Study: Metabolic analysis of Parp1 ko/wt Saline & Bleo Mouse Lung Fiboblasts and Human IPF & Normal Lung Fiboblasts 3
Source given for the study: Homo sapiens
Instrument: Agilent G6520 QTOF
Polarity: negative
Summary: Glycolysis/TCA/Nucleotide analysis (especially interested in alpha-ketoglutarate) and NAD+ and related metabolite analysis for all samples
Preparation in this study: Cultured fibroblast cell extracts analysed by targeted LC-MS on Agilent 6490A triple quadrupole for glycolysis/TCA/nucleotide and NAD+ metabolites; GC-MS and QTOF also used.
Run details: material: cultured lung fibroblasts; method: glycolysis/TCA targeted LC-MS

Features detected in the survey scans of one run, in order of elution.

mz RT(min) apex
177.040 5.80 6.2e2
766.532 5.81 1.1e3
166.073 5.81 8.1e2
174.990 5.81 7.6e2
246.072 5.81 6.9e2
693.971 5.83 9.4e2
305.025 5.83 8.2e2
222.028 5.85 6.6e2
208.068 5.86 1.0e3
269.246 5.86 9.8e2
379.083 5.86 6.7e2
327.232 5.86 6.7e2
699.621 5.86 5.8e2
244.134 5.88 1.1e3
286.101 5.90 5.9e2
698.620 5.91 9.7e2
299.202 5.91 8.9e2
183.004 5.91 6.7e2
417.070 5.91 5.9e2
325.179 5.91 5.6e2
223.021 5.93 6.9e2
171.101 5.95 8.2e2
215.158 5.95 6.0e2
303.232 5.96 1.1e3
263.051 5.96 1.0e3
248.042 5.96 9.5e2
157.038 5.96 6.2e2
222.029 5.98 8.5e2
183.009 5.98 6.1e2
376.140 5.98 5.6e2
176.987 6.00 9.1e2
181.002 6.00 7.0e2
265.147 6.00 6.7e2
483.179 6.00 6.0e2
282.252 6.00 6.0e2
235.178 6.01 1.2e3
244.137 6.01 1.0e3
329.151 6.01 9.2e2
353.048 6.01 6.4e2
344.133 6.03 1.0e3
